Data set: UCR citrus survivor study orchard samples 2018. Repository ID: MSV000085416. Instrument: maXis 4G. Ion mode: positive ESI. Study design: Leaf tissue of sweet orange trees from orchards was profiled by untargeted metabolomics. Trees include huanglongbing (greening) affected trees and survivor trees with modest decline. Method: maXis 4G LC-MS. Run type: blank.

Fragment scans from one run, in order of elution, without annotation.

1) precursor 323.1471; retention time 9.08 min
> 33 %: [255.055 281.080 297.118 323.145]
8–33 %: [139.009 152.059 187.044 209.065 211.921 214.039 239.071 245.128 247.093 261.085 280.275 281.139 282.085 285.111 299.087 302.095 321.174 321.244]

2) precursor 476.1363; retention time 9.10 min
> 33 %: [251.069]
8–33 %: [269.078 371.115 380.113]
≤ 8 %: [149.135 163.154 167.059 172.988 213.057 227.020 229.054 243.099 244.993 257.059 266.065 269.168 362.084 365.183 376.879 388.041 399.034 473.228]

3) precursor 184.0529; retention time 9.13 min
> 33 %: [143.023 161.036 170.045 178.054]
8–33 %: [101.949 114.951 125.053 139.991 141.937 152.031 153.956 156.088 159.972 170.073 171.048 182.047]
≤ 8 %: [125.094]

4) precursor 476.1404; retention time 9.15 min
> 33 %: [251.070]
8–33 %: [229.087 266.081 269.078]
≤ 8 %: [123.040 131.055 137.137 138.062 214.986 245.086 246.120 247.110 252.074 267.113 283.958 285.131 371.103 372.120 418.925 421.269 466.280 474.249]

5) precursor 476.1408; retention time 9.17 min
> 33 %: [251.066]
8–33 %: [229.087 252.068 266.069 269.081]
≤ 8 %: [151.084 203.073 211.082 224.939 229.118 231.064 243.101 246.090 249.107 251.012 277.074 307.086 344.991 371.086 371.111 373.099 393.030]

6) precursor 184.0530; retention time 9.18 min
> 33 %: [161.033 170.043 179.045]
8–33 %: [84.960 93.032 115.976 117.980 118.145 128.061 129.016 141.958 143.959 146.963 152.028 153.073 156.959 157.132 158.068 161.967 168.045 171.036 182.048]

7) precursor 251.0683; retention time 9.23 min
> 33 %: [251.070]
8–33 %: [117.039 193.089 229.090]
≤ 8 %: [114.952]

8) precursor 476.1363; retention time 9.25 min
> 33 %: [251.068]
8–33 %: [257.064 269.080 371.103 419.229]
≤ 8 %: [163.072 189.014 207.011 224.006 229.093 243.168 245.121 252.074 260.007 266.099 307.115 350.071 362.101 363.177 372.105 411.987 420.237]

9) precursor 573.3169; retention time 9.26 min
> 33 %: [81.030 125.059 243.172 345.245 346.251 349.142 379.066]
8–33 %: [95.088 97.102 157.019 163.152 171.114 251.068 260.100 296.123 303.043 313.138 331.045 343.214 345.074 349.098 350.154]

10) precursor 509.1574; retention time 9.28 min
> 33 %: [251.070 265.079 281.080 299.090]
8–33 %: [157.024 229.087 252.073 253.076 266.075 267.096 267.135 270.080 277.146 281.048 282.082 283.096 300.096 329.135 354.093 410.676 425.223]
≤ 8 %: [269.068]

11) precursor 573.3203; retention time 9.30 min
> 33 %: [243.173 345.246 349.143]
8–33 %: [125.053 229.080 243.136 251.071 327.161 346.242 365.196 375.083 398.150 419.009 434.879 527.417]
≤ 8 %: [81.029 159.031 204.182 271.098 299.078 344.009 416.209]

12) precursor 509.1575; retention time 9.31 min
> 33 %: [251.069 265.083 281.079]
8–33 %: [229.084 250.178 252.073 266.091 281.030 281.120 282.078 299.082]
≤ 8 %: [80.948 111.046 123.037 133.091 253.015 267.104 269.072 304.062 322.129 483.797 507.337]

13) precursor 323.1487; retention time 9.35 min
> 33 %: [281.079 323.148]
8–33 %: [78.983 95.091 165.066 165.089 177.048 197.075 211.073 213.058 227.071 239.070 253.085 255.066 261.124 270.080 272.265 277.872 282.089 285.113 299.088 311.115]

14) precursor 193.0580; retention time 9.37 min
> 33 %: [136.052 152.031 152.142 155.087 161.036 170.038 178.058 179.004]
8–33 %: [98.985 105.986 115.031 115.054 124.034 135.042 136.921 143.027 150.138 151.946 152.948 181.070 181.198 187.063]

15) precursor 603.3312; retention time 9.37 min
> 33 %: [81.031 243.173 345.240 346.241 349.136]
8–33 %: [125.059 143.067 147.119 149.127 150.995 167.106 200.959 233.112 235.092 257.073 262.076 281.081 282.079 339.170 377.307 491.135 578.125]

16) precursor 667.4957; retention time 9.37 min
> 33 %: [243.176 345.242]
8–33 %: [81.031 81.073 127.072 163.151 261.225 292.991 301.958 341.204 343.233 346.243 348.974 349.057 349.163 368.040 399.071 401.125 440.709 473.018 498.312 647.481]

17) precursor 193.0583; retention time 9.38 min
> 33 %: [135.047 143.027 161.035 170.042]
8–33 %: [90.975 124.035 134.020 139.043 151.009 152.106 155.083 165.065 169.190 169.981 170.067 170.099 175.055 179.037 181.066 183.088]

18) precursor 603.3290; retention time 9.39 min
> 33 %: [243.169 345.243 349.141]
8–33 %: [120.082 125.058 126.059 144.990 179.047 199.045 199.077 229.089 235.901 275.078 278.887 281.078 290.880 299.090 312.882 315.939 332.058 346.250 356.961]

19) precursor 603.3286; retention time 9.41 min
> 33 %: [148.197 243.169 345.241 346.250 349.148]
8–33 %: [125.061 151.147 171.084 183.100 194.933 243.062 249.017 273.094 281.081 282.087 343.227 347.247 350.142 376.075 380.085 432.193 601.126]

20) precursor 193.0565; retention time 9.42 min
> 33 %: [128.059 170.043 179.045]
8–33 %: [99.027 117.080 133.025 144.994 146.937 149.092 152.029 153.025 155.062 161.035 169.990 177.047 191.051]

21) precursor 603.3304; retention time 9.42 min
> 33 %: [345.239 349.147]
8–33 %: [80.947 81.032 107.087 123.121 125.059 225.073 229.086 243.171 279.123 280.138 281.068 346.247 350.139 377.105 377.260]
≤ 8 %: [158.040 163.149 272.117 475.009 492.250]

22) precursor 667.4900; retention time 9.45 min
> 33 %: [345.242 346.239 349.140]
8–33 %: [81.030 90.976 123.114 133.104 148.991 153.055 183.097 241.035 243.176 245.879 265.071 302.922 341.164 349.198 369.227 399.703 488.974 521.247 665.461]

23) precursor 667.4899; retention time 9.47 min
> 33 %: [345.240 349.140]
8–33 %: [107.091 121.098 125.059 127.074 132.989 147.956 163.142 230.090 243.173 306.120 318.835 320.063 346.240 367.143 386.111 387.111 418.968 436.149 437.202 438.086]

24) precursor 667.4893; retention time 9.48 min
> 33 %: [345.239 346.243 349.140]
8–33 %: [81.030 125.058 182.180 209.085 243.180 275.036 305.048 306.031 321.173 334.940 345.065 370.933 379.209 408.990 410.950 418.311 495.239 549.355 665.343]

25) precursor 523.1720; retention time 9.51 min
> 33 %: [265.083 299.090]
8–33 %: [139.111 183.005 189.087 210.014 237.112 248.049 266.086 267.067 267.100 281.073 283.085 288.079 289.050 292.991 300.153 362.943 416.119 417.270 496.494 521.098]

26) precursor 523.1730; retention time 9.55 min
> 33 %: [265.084]
8–33 %: [257.062 266.086 267.100 281.074 296.122]
≤ 8 %: [95.089 153.023 155.117 183.106 214.072 232.911 273.135 274.075 283.801 295.117 316.087 324.909 333.108 371.103 432.118 521.266]

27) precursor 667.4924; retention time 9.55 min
> 33 %: [345.242]
8–33 %: [81.031 107.081 110.978 125.058 179.069 183.099 193.118 194.937 195.990 243.170 262.161 296.906 346.245 349.142 350.147 401.101 447.278 510.247 538.493 563.755 629.042]

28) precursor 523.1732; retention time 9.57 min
> 33 %: [265.083]
8–33 %: [229.085 266.085 267.100 281.079 299.088]
≤ 8 %: [97.062 203.103 246.123 263.167 265.044 273.077 281.015 295.122 297.105 299.043 358.067 371.105 373.761 435.504 483.236 488.821]

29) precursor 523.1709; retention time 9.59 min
> 33 %: [265.084]
8–33 %: [229.100 266.091 267.100 281.079 299.081 300.098 433.022]
≤ 8 %: [151.148 153.090 182.116 262.099 267.980 280.141 286.938 292.156 295.090 319.195 321.146 355.074 391.219 487.136]

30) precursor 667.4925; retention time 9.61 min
> 33 %: [81.031 125.057 345.239 346.243 349.137]
8–33 %: [121.024 160.856 201.063 233.227 243.068 243.120 243.171 294.078 304.057 339.140 344.224 380.032 441.075 466.899 479.251 538.490 646.557]

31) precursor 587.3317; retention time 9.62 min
> 33 %: [345.241]
8–33 %: [120.024 123.121 152.025 211.091 219.032 229.087 243.172 252.065 275.066 281.796 285.047 327.163 341.126 345.065 346.257 349.142 361.232 362.230 371.110 377.041 476.141]

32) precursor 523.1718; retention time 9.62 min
> 33 %: [265.083 281.082]
8–33 %: [82.943 204.956 257.063 267.096 309.166 309.983 337.206 371.109 403.450]
≤ 8 %: [79.056 139.007 184.909 193.124 223.087 272.934 293.183 315.186 337.160 416.967 481.144]

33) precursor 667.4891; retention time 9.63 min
> 33 %: [345.245]
8–33 %: [119.084 125.056 163.149 243.170 279.809 315.132 329.156 346.250 349.141 350.142 366.237 397.053 416.081 419.951 446.121 503.942 549.319 575.184 580.532 616.300 664.666]

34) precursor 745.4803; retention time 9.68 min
> 33 %: [148.994 577.519 578.516 743.445 745.471]
8–33 %: [99.043 157.019 178.171 183.051 217.084 219.068 267.116 309.297 331.172 335.030 391.243 403.107 406.317 413.924 421.867 619.463 743.534]

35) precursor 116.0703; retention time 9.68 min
> 33 %: [116.070]
≤ 8 %: [100.188]

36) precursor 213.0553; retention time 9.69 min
> 33 %: [213.055]
8–33 %: [82.027 84.960 110.094 125.979 130.930 162.102 185.092 197.094 199.068]

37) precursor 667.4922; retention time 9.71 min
> 33 %: [243.172 345.241 346.253 349.143]
8–33 %: [85.991 123.122 125.056 179.068 189.053 227.060 281.189 307.108 323.063 349.096 393.856 396.883 405.032 427.219 428.758 437.203 457.195 536.155]

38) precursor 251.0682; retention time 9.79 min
> 33 %: [251.071]
8–33 %: [95.086 139.006 139.985 177.054 179.069 193.088 195.104 196.069 199.067 223.069 232.142 235.119]
≤ 8 %: [229.089]

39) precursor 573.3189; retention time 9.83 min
> 33 %: [345.240 346.247 349.140]
8–33 %: [80.949 81.033 91.059 123.039 125.056 183.101 243.174 571.267]
≤ 8 %: [134.106 177.051 203.180 249.153 259.095 274.951 305.171 326.979 327.130 350.149 365.114]

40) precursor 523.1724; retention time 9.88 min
> 33 %: [265.083 281.081]
8–33 %: [83.086 123.080 230.087 233.068 259.023 266.064 267.100 274.907 279.153 283.143 297.133 299.058 312.767 375.176 388.096 475.213 480.109 501.961 505.442 521.133]

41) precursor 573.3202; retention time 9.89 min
> 33 %: [345.240 349.140]
8–33 %: [81.033 125.056 163.148 183.097 243.174 244.170 251.070 252.071 308.676 346.240 552.858 560.234]
≤ 8 %: [108.092 123.043 227.920 245.005 245.170 249.035 335.205 456.729]

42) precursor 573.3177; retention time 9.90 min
> 33 %: [243.174 345.239 349.140]
8–33 %: [81.029 125.058 183.097 261.189 346.246 360.870]
≤ 8 %: [107.085 109.108 185.131 189.073 210.116 215.115 261.036 295.200 307.887 309.929 313.144 332.221 571.122]

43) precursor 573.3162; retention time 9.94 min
> 33 %: [125.055 345.236]
8–33 %: [81.030 83.089 143.066 152.086 177.060 179.060 218.155 243.173 244.177 283.006 303.193 313.180 320.256 326.850 330.154 346.245 349.144 350.147 430.031 542.226]

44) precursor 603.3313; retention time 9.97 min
> 33 %: [81.031 261.184 345.244 346.243 349.144]
8–33 %: [90.981 125.058 157.075 229.087 243.172 244.185 246.120 267.103 281.076 288.989 293.027 350.137 386.107 491.160 524.040 600.483 601.264]

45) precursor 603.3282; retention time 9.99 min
> 33 %: [125.056 243.182 345.240]
8–33 %: [81.030 111.074 235.885 279.112 282.142 296.915 334.240 343.229 346.245 361.238 390.118 401.913 446.222 463.337 501.159 541.284 554.985 601.295 601.518]

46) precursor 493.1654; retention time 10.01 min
> 33 %: [251.072 265.083 266.087]
8–33 %: [101.061 109.023 115.074 173.076 173.099 181.978 199.028 211.104 251.129 252.222 267.104 269.071 273.040 283.932 285.131 290.076 308.967 378.124 432.199]

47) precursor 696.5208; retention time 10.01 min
> 33 %: [570.500 573.490]
8–33 %: [121.099 183.044 265.261 282.278 284.271 298.228 301.299 313.275 441.726 443.998 459.247 571.467 572.470 572.947 574.490 575.497 576.505]
≤ 8 %: [148.998 223.027 282.991]

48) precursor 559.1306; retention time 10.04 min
> 33 %: [559.138]
8–33 %: [97.067 179.166 239.090 256.271 263.155 282.948 304.252 332.153 332.221 333.117 346.787 347.253 355.226 393.107 417.873 430.101 445.223 492.861 506.232 525.693 557.293]

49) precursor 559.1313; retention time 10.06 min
> 33 %: [559.130]
≤ 8 %: [116.069 169.104 195.105 207.100 223.077 225.041 225.070 243.081 265.080 277.961 295.119 327.128 331.269 333.290 345.077 368.193 373.103 374.099 406.138 422.888 557.313]

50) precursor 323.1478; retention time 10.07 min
> 33 %: [323.147]
8–33 %: [83.085 128.065 129.070 137.096 143.094 155.094 162.882 183.080 185.062 193.084 221.122 241.051 263.068 275.071 280.901 281.081 281.115 282.082 291.160 296.100 299.092]

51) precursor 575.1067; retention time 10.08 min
> 33 %: [125.056 243.171 345.242 349.144 575.106]
8–33 %: [82.944 101.871 178.099 207.022 271.020 284.024 325.093 346.248 350.143 361.063 367.172 386.107 433.051 486.184 503.120 525.272 573.480]

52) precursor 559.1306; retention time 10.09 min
> 33 %: [559.131]
≤ 8 %: [137.138 222.125 225.050 227.013 252.012 269.004 298.119 333.116 339.033 361.160 366.058 370.998 372.097 373.099 374.098 401.118 404.127 420.943 445.238 557.287 557.419]

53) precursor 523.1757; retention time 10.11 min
> 33 %: [265.084 281.079]
8–33 %: [121.102 137.100 191.069 195.075 217.066 229.089 242.096 243.095 245.116 251.073 266.084 266.121 281.139 282.082 287.055 295.160 297.115 371.107 397.227 521.214]

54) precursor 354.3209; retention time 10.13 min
> 33 %: [331.305]
8–33 %: [77.007 80.953 88.049 117.073 124.993 133.100 143.089 147.083 163.072 215.131 226.950 227.130 252.156 305.083 313.296 323.677 324.060 330.116 331.050 332.302 334.291]

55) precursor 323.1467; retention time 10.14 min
> 33 %: [213.053 239.074 281.078 323.145]
8–33 %: [145.055 168.059 169.045 170.069 174.896 176.159 183.081 211.075 212.058 229.048 241.046 241.873 255.067 279.884 284.294 297.115 299.089 321.134]

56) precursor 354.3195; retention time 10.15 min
> 33 %: [313.292 331.305]
8–33 %: [75.027 77.000 80.948 89.043 99.063 139.110 148.078 148.982 181.084 210.882 217.200 222.117 239.146 277.129 291.149 322.102 331.050 349.071 350.341 354.323]

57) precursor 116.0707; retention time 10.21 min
> 33 %: [115.963 116.070]
≤ 8 %: [115.058]

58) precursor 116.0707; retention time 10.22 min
> 33 %: [116.070]
8–33 %: [92.951]

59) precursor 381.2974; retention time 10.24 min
> 33 %: [313.143 381.301]
8–33 %: [161.062 164.965 177.045 179.064 187.073 190.964 192.922 210.067 210.924 215.026 224.010 229.057 257.078 271.102 314.144 321.163 338.340 352.077 379.172 379.214]

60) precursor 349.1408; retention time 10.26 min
> 33 %: [349.144]
8–33 %: [316.675]
≤ 8 %: [81.027 82.944 85.064 123.079 173.060 175.063 184.886 205.116 245.071 245.922 259.100 261.144 285.113 286.013 291.159 291.225 293.127 321.053 331.131 347.110]

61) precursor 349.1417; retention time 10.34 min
> 33 %: [349.144]
8–33 %: [97.103 115.966 123.086 123.120 197.986 207.062 229.013 281.083 284.849 307.092]
≤ 8 %: [213.054 221.090 244.066 308.363 333.175 334.040 347.091 347.166]

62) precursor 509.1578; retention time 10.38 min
> 33 %: [251.071 265.087 281.082]
8–33 %: [111.079 125.062 140.010 148.123 235.143 237.114 243.068 266.090 267.102 269.083 270.079 282.087 299.087 320.200 322.898 337.173 393.222 494.348 507.196]

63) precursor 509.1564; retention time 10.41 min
> 33 %: [265.088 281.078]
8–33 %: [95.085 111.078 140.087 144.984 207.021 235.138 251.066 266.087 267.105 280.808 282.074 285.111 299.082 323.112 351.181 372.115 378.813 392.740 471.336 507.276]
